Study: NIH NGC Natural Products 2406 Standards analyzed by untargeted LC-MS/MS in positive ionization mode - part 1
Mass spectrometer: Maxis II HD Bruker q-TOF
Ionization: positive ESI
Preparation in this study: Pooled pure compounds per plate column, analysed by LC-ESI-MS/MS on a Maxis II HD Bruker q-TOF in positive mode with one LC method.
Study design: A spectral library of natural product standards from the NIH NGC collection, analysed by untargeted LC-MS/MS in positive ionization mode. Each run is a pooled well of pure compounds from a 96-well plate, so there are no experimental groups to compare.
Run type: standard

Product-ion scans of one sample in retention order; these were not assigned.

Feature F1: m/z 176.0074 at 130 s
above 50% of base peak | 95.0090
15-50% | 86.0038 104.0129 116.0051 125.0109
4-15% | 86.9918 95.9997 107.0015 117.0028 146.0056

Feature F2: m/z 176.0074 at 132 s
above 50% of base peak | 95.0093 104.0144
15-50% | 86.0036 95.9978 116.0062 125.0099 146.0076
4-15% | 85.9842 86.9932 94.9106 108.0097 118.0020 138.9769

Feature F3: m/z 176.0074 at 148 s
above 50% of base peak | 95.0084 104.0141
15-50% | 86.0032 96.0026 116.0063
4-15% | 77.9881 86.9969 117.9985 125.0094 146.0065

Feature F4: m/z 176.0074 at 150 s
above 50% of base peak | 95.0093
15-50% | 86.0034 104.0132 116.0048
4-15% | 76.9976 86.9894 96.0004 125.0092 146.0067

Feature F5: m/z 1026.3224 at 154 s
above 50% of base peak | 337.1070
15-50% | 319.0962 338.1107
4-15% | 291.1004 295.0963 320.1002 356.0812 524.1345

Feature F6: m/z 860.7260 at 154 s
above 50% of base peak | 356.0816 524.1338 524.6365
15-50% | 319.0980 365.0865 525.1383
4-15% | 291.1018 320.1006 335.0733 357.0827 369.0619 393.0661 411.0753 525.6379

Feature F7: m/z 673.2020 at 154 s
above 50% of base peak | 319.0960 337.1089
15-50% | 291.1003 295.0976 338.1113
4-15% | 189.0742 249.0969 253.0879 273.0810 276.0789 277.0806 277.1320 278.0925 337.0594

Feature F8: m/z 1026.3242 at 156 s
above 50% of base peak | 319.0965 337.1077
4-15% | 291.0998 295.0973 320.1007 338.1096

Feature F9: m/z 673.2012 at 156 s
above 50% of base peak | 319.0965 337.1079
4-15% | 276.0755 277.0861 285.0762 291.1013 295.0951 303.0848 320.1006 338.1111

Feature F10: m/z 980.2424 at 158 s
above 50% of base peak | 303.0859 340.0709
15-50% | 259.0950 285.0752 304.0874 331.0658 333.0613 377.0540 679.1342
4-15% | 257.0831 286.0794 305.0870 322.0635 351.0763

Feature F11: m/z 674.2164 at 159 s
above 50% of base peak | 319.0971 337.1066
15-50% | 338.1084
4-15% | 273.0784 277.0869 291.1044 295.0960 303.0883 320.1000

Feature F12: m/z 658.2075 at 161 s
above 50% of base peak | 285.0748 303.0854
15-50% | 257.0778 259.0940 304.0843
4-15% | 168.0622 217.0860 227.0746 229.0860 230.0846 241.0861 258.0825 273.0726 321.0972

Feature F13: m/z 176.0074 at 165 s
above 50% of base peak | 95.0086 116.0058
15-50% | 86.0030 104.0132
4-15% | 76.9960 77.9884 78.9959 87.9968 95.9976 97.9995 105.0179 108.9988 125.0109 146.0039

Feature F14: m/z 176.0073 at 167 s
above 50% of base peak | 95.0089
15-50% | 86.0029 104.0127 116.0058 146.0068
4-15% | 77.9920 95.9989 105.0143 118.9908 119.9996 125.0114

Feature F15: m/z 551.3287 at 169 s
above 50% of base peak | 150.0777

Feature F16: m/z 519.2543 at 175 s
above 50% of base peak | 363.1950 409.1985 441.2285
15-50% | 119.0843 151.0373 213.1641 229.1178 335.2014 337.2119 365.2136 381.2080 395.2230 397.2350 410.2032

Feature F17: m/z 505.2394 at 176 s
above 50% of base peak | 169.0482 187.1114 227.1398 321.1866 377.1736 427.2134
15-50% | 83.0097 129.0718 133.1013 185.0916 225.1246 279.1577 319.1654 349.1754

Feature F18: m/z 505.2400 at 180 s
above 50% of base peak | 445.2235
15-50% | 133.1001 151.1104 173.0944 201.1261 297.1837 446.2237 505.2424
4-15% | 93.0696 121.1062 179.0667 185.0925 321.1304 427.2175

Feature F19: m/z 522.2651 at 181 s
above 50% of base peak | 445.2235 505.2458
15-50% | 133.1015 151.1105 231.0964 279.1707 427.2141 446.2197
4-15% | 145.0932 177.0913 205.0839 216.1097 297.1809 428.1984

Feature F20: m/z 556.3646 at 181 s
above 50% of base peak | 116.1050 226.1536 227.1401 244.1630 324.1533
15-50% | 70.0268 87.0540 181.1347 181.1572 210.1117 295.2039 313.2074 504.3110 522.3127

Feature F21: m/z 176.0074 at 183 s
above 50% of base peak | 95.0088
15-50% | 86.0034 86.9915 104.0143 116.0050
4-15% | 77.9941 96.0082 107.9917 109.9881 125.0099 146.0015

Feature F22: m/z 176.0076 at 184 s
above 50% of base peak | 95.0079 104.0142
15-50% | 86.0045 95.9987 116.0056 125.0113 146.0067
4-15% | 76.9973 86.9924 105.0111 107.0060 109.0112

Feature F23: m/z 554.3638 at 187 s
above 50% of base peak | 236.1484 504.3344
15-50% | 505.3331 522.3436 536.3541
4-15% | 162.1117 181.1641 209.1252 226.1559 227.1365 237.1460 324.1545 331.1986 523.3409

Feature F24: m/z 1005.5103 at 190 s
above 50% of base peak | 443.2407
15-50% | 213.1623 365.2112 397.2355 411.2159 444.2444 503.2625
4-15% | 119.0846 159.1153 173.1321 233.1515 383.2211 393.2036 412.2159

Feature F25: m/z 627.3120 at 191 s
above 50% of base peak | 287.0532
15-50% | 259.0585 269.0425 289.0694 305.0649
4-15% | 81.0705 133.1002 159.1201 187.1480 201.1646 213.0531 260.0638 288.0528 290.0705

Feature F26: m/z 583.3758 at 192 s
above 50% of base peak | 143.1167 213.1655 253.1660 254.1465 271.1743 443.2400 549.3257
15-50% | 87.0545 227.1381 313.2176 411.2098 412.2205 444.2442 445.2460

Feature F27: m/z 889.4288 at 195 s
above 50% of base peak | 445.2213
15-50% | 207.0636 446.2242
4-15% | 125.0955 208.0670

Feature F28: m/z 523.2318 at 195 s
above 50% of base peak | 207.0638 445.2209
15-50% | 446.2247
4-15% | 125.0966 149.0576 177.0537 195.0639 208.0661

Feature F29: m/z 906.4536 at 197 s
above 50% of base peak | 445.2223
15-50% | 207.0637 446.2208

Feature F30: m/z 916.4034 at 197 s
above 50% of base peak | 175.1132 399.1067 455.1690
15-50% | 176.1130 207.0656 295.0972 379.1561 445.2207 472.2026
4-15% | 247.1315 279.0565 321.0739 347.1260 446.2302

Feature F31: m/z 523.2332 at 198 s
above 50% of base peak | 207.0643 445.2253
15-50% | 177.0569 446.2243
4-15% | 101.0599 121.1022 125.0944 189.0867 195.0636 208.0673 277.0899

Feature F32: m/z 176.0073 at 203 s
above 50% of base peak | 95.0096 104.0135
15-50% | 86.0040 116.0065 125.0107
4-15% | 86.9923 95.1165 107.0001 146.0062 152.9860

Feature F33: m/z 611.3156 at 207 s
above 50% of base peak | 285.0748
15-50% | 289.0686 299.0956 325.1048 351.1259 575.3008 593.3144 611.3148
4-15% | 255.0629 283.0589 311.0915 339.1176 557.2896 576.3090

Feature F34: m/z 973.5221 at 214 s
above 50% of base peak | 243.1732 427.2475
15-50% | 151.0371 185.1330 215.1773 225.1637 367.2244 395.2198 409.2370 428.2525 487.2709
4-15% | 169.0487 183.0664 244.1792

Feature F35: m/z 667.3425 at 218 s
above 50% of base peak | 287.0544 345.0972
15-50% | 275.0538 346.0977
4-15% | 185.1326 276.0567 280.2561 288.0557 289.0710 299.0618

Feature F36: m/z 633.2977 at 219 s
above 50% of base peak | 345.2411 633.3032
15-50% | 300.3470 310.0397 311.0526 346.2401
4-15% | 126.0629 179.0940 210.1212 287.0541 343.2262 344.2318 347.2452 628.1979

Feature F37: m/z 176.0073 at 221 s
above 50% of base peak | 95.0096 104.0126
15-50% | 86.0032 86.9897 96.0025 106.9955 116.0042 125.0092 146.0090
4-15% | 105.0116 109.9863 113.0143 116.9914 132.0179

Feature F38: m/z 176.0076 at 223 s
above 50% of base peak | 95.0089
15-50% | 86.0015 104.0120 118.0029 146.0056
4-15% | 87.0018 88.0144 88.9409 95.9967 96.8723 99.0019 109.9861 125.0128 126.0084

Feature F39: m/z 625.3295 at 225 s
above 50% of base peak | 289.0706
15-50% | 285.0749 607.3285 608.3287
4-15% | 121.0998 258.0608 287.0551 290.0771 297.0766 299.0880 352.1145 365.1417 557.2868 589.3154

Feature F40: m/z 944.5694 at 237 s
above 50% of base peak | 200.0712 217.1600 414.2409 415.2479 432.2511 464.2815
15-50% | 93.0679 121.1015 172.0751 216.1005 218.1595 256.1280 258.1134 486.2624

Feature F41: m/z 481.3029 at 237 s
above 50% of base peak | 200.0705 258.1165 414.2425
15-50% | 91.0540 93.0715 105.0678 107.0865 121.1008 144.0933 172.0780 216.1060 217.1617 256.1350 432.2445

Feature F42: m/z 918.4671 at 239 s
above 50% of base peak | 470.2300 471.2344
15-50% | 426.2405
4-15% | 427.2430 472.2392

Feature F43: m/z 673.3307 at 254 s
above 50% of base peak | 310.0501 673.3337
15-50% | 311.0503
4-15% | 89.0594 127.0411 128.1447 134.0563 149.1260 310.9782 329.0624 385.2354 385.2807 386.2806 500.3109

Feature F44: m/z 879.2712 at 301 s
above 50% of base peak | 471.1037
15-50% | 116.0518 172.1142 472.1067 473.0992
4-15% | 286.0370

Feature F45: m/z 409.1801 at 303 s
above 50% of base peak | 172.1153
15-50% | 116.0519 204.0871
4-15% | 89.0412 172.0368 173.1214 213.7758 394.7521

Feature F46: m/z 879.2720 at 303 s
above 50% of base peak | 471.1042
15-50% | 116.0520 172.1153 472.1067 473.1028
4-15% | 286.0355 471.0362

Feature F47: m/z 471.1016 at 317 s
above 50% of base peak | 172.1153 471.1083
15-50% | 116.0521
4-15% | 121.0647 128.1434 173.1199 174.0052 286.0450
below 4% | 189.9979 218.0643 220.0114 287.0388 312.0316 394.2597

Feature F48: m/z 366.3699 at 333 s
above 50% of base peak | 284.2914 366.3693
4-15% | 147.1149 157.9623 160.9385 262.8921 274.8999 284.9629 285.2985

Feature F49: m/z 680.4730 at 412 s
above 50% of base peak | 439.1991 495.2655 551.3293 607.3918 663.4552
15-50% | 327.0767 383.1375 440.2064 496.2706 608.3969 664.4545
4-15% | 147.1166 307.1076 552.3275

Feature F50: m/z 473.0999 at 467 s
above 50% of base peak | 172.1141 473.1002
15-50% | 116.0520 173.1196
4-15% | 128.1416 158.8754 174.1066 209.9843 210.0378 286.0193 286.1324 288.0292
below 4% | 287.0224 397.1692

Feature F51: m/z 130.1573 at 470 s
above 50% of base peak | 118.9660
4-15% | 75.9452 78.0088 88.0090 93.9562 95.9495 102.9723 108.0161 109.0069 109.9908 111.9847 116.9583 119.9393 130.1565

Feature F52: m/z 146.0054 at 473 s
above 50% of base peak | 71.9279 72.9361 95.0084 108.9560 134.9167
15-50% | 70.9573 88.9669 90.9481 91.9447 101.9977 104.0134 107.9470 116.9072 117.9724

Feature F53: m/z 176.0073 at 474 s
above 50% of base peak | 95.0077
15-50% | 86.0025 104.0121 116.0038 125.0091
4-15% | 76.9985 86.9928 95.9999 146.0058

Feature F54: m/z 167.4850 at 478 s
above 50% of base peak | 100.0011
15-50% | 92.9914 100.9946 101.9955 108.0179 109.0037 137.0104 138.9880 154.9299 155.9518
4-15% | 91.9806 117.0239 124.9870 153.9586

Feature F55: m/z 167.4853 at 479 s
above 50% of base peak | 100.0007 101.0043 101.9973
15-50% | 96.0240 99.0113 108.0154 109.0085 110.0068 111.0022 118.0082 124.9928 153.9374 155.9507 163.9539

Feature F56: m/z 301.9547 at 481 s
above 50% of base peak | 152.9654 223.9416
15-50% | 119.0007 134.9517 136.9329 136.9519 137.0170 161.9396 168.9598 178.9449 183.9452 196.9531 224.9420 241.9500

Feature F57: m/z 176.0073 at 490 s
above 50% of base peak | 95.0090 104.0138
15-50% | 86.0019 116.0050
4-15% | 86.9926 95.9981 102.9542 105.0132 125.0125

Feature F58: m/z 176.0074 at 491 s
above 50% of base peak | 95.0084 104.0131
15-50% | 86.0033 116.0047
4-15% | 76.9969 86.9940 95.9988 97.0042 97.0531 105.0084 106.9991 125.0088 146.0079

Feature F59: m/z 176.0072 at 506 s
above 50% of base peak | 95.0088
15-50% | 77.0003 86.0027 104.0139 116.0050
4-15% | 77.9872 86.9920 87.0317 95.1275 95.9980 102.9497 105.0122 118.0018 146.0058

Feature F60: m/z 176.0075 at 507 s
above 50% of base peak | 95.0087 104.0152
15-50% | 116.0055
4-15% | 77.9839 85.9949 86.0361 86.9925 96.0007 108.9964 117.0031 118.9416 125.0108 137.0046 146.0039
